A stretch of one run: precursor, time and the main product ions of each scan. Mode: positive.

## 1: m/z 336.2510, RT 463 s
<mzs>152.0221 194.0814 208.1761 290.2696 300.1310 301.1841 304.2161 308.0319 318.2087 319.2174</mzs>
<intensities>6 5 5 5 6 11 26 6 62 100</intensities>

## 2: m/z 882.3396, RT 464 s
<mzs>317.1040 371.1514 412.1418 414.1567 415.1597 463.1770 464.1824 469.1613 491.1733 882.3398</mzs>
<intensities>2 2 7 95 8 100 17 4 2 15</intensities>

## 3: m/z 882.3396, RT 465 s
<mzs>414.1073 463.1274 464.1261 491.0962 762.1957 854.2915</mzs>
<intensities>100 84 2 5 3 43</intensities>

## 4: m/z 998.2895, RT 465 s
<mzs>91.0572 167.0554 225.0430 268.9785 285.0097 299.0616 303.0202 344.9771 355.0697 359.0284</mzs>
<intensities>39 30 41 30 97 100 34 17 50 94</intensities>

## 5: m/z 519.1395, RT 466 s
<mzs>91.0571 149.0448 167.0554 224.1255 225.0428 281.0506 283.0301 299.0616 318.2399 344.9761</mzs>
<intensities>25 18 41 12 10 10 10 100 10 26</intensities>

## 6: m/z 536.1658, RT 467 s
<mzs>91.0571 149.0448 167.0554 225.0428 239.0948 281.0504 299.0614 300.0615 344.9760 359.0281</mzs>
<intensities>18 18 37 7 9 11 100 15 24 9</intensities>

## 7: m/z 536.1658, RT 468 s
<mzs>281.0510 283.0306 299.0618 300.0620 359.0285 415.0368 503.1077 504.1081 519.1389 520.1396</mzs>
<intensities>21 5 100 7 6 16 64 11 24 6</intensities>

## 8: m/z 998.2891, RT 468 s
<mzs>91.0572 167.0554 225.0427 268.9783 281.0496 285.0095 299.0613 303.0204 355.0692 359.0286</mzs>
<intensities>45 25 38 31 16 73 100 32 54 70</intensities>

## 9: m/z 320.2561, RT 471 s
<mzs>184.1336 195.1229 209.1180 275.2377 285.2220 302.2455 303.1973 303.2318 303.2496 304.2360</mzs>
<intensities>8 28 9 8 15 81 12 100 17 11</intensities>

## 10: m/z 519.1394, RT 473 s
<mzs>91.0572 149.0449 167.0555 222.1101 239.0950 281.0505 283.0303 299.0618 320.2560 344.9765</mzs>
<intensities>23 21 43 14 10 13 10 100 11 28</intensities>

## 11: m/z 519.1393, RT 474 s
<mzs>91.0571 149.0450 167.0556 194.1152 222.1101 240.1205 299.0615 318.2405 320.2559 344.9761</mzs>
<intensities>26 24 32 26 68 84 100 24 41 28</intensities>

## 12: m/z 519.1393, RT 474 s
<mzs>239.0952 240.1206 281.0506 283.0320 299.0620 317.2285 320.2564 359.0279 415.0369 503.1077</mzs>
<intensities>4 11 23 5 100 4 7 5 17 60</intensities>

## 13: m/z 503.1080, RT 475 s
<mzs>91.0571 149.0448 167.0554 221.0840 239.0949 281.0507 283.0303 299.0616 344.9762 359.0282</mzs>
<intensities>34 31 60 4 16 11 7 100 41 10</intensities>

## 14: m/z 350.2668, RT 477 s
<mzs>208.0783 222.0840 318.2116 332.2329 333.2515</mzs>
<intensities>10 2 100 9 15</intensities>

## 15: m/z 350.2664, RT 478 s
<mzs>138.0252 194.0593 208.0618 226.0804 276.1367 315.2393 318.2209 332.2416 333.2490</mzs>
<intensities>2 4 8 4 4 4 100 36 77</intensities>

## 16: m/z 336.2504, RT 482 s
<mzs>164.0770 165.0852 166.0982 182.1010 194.0923 208.1096 220.1138 291.2455 318.2482 319.2441</mzs>
<intensities>8 22 6 6 29 9 100 14 84 9</intensities>

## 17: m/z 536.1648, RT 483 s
<mzs>221.0705 281.0375 298.9851 340.9998 415.0239 501.7856 503.0476 519.0132 519.6297</mzs>
<intensities>3 100 5 4 10 2 98 55 2</intensities>

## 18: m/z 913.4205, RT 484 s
<mzs>296.1141 313.1404 410.1931 476.2407 668.2386 739.3123 817.3588 878.3754 885.4248 895.4119</mzs>
<intensities>23 6 95 22 30 87 13 50 100 17</intensities>

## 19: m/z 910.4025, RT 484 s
<mzs>91.0578 147.1208 172.1120 184.0426 231.0587 279.0796 285.1055 293.0953 302.1319 310.1221</mzs>
<intensities>9 31 29 19 11 31 100 92 25 9</intensities>

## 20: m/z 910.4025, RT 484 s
<mzs>293.1075 407.1978 476.2287 665.2151 736.2684 814.3239 875.3098 882.3356 883.2936 892.3049</mzs>
<intensities>16 74 22 30 59 12 42 100 12 11</intensities>

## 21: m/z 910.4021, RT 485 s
<mzs>91.0578 147.1206 172.1119 184.0424 231.0583 279.0797 285.1052 293.0951 302.1317 310.1205</mzs>
<intensities>9 36 31 18 11 33 100 98 23 10</intensities>

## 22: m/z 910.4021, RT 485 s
<mzs>293.0358 407.1414 476.1883 665.1869 736.2515 785.3040 814.3002 875.2949 882.3616 892.3239</mzs>
<intensities>15 75 21 30 71 5 12 51 100 12</intensities>

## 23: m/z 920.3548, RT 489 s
<mzs>177.0862 224.0280 514.3357 519.1503 524.0885 563.2405 680.8218 845.9118 892.3606 920.3557</mzs>
<intensities>8 6 6 6 6 64 6 6 100 64</intensities>

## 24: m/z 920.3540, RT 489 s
<mzs>260.1463 358.0959 408.0054 416.4709 488.1982 561.2209 563.2401 770.2808 892.3596 920.3552</mzs>
<intensities>5 4 4 4 5 8 69 4 100 64</intensities>

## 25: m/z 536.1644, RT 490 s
<mzs>221.1063 281.0634 298.9977 341.0330 415.0717 501.9157 503.0866 519.0724</mzs>
<intensities>3 100 4 4 11 3 98 54</intensities>

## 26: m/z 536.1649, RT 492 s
<mzs>221.1169 281.0714 298.9869 341.0385 415.0631 502.0799 503.0995 519.0493</mzs>
<intensities>3 100 5 4 11 4 95 57</intensities>

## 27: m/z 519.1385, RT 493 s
<mzs>221.0257 264.9520 281.0252 298.9619 340.9909 415.0236 503.0580</mzs>
<intensities>4 3 100 5 6 16 69</intensities>

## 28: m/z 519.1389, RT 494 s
<mzs>71.0465 102.8746 194.1158 222.1101 243.2907 280.2636 369.1323 380.3468 405.4994 440.2892</mzs>
<intensities>60 62 100 80 61 67 60 62 63 97</intensities>

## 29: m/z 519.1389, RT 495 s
<mzs>221.0323 264.9190 280.9962 298.9219 340.9764 414.9906 503.0025</mzs>
<intensities>3 3 100 5 6 16 65</intensities>

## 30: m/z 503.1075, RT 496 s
<mzs>112.8997 167.1671 186.1240 245.1971 271.8506 313.9914 393.8738 409.1063 438.2551 471.3539</mzs>
<intensities>40 38 40 42 41 42 38 42 41 100</intensities>

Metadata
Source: Cyanobacteria
Mass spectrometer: LTQ Orbitrap Elite
Preparation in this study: LTQ Orbitrap Elite, high-resolution Orbitrap readout; targeted and DDA MS2 and MS3 with HCD and CID fragmentation.
Material: toronamide
Method: MS2 CID and HCD
Run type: standard
Study: Toronamide high-resolution MS2 and MS3
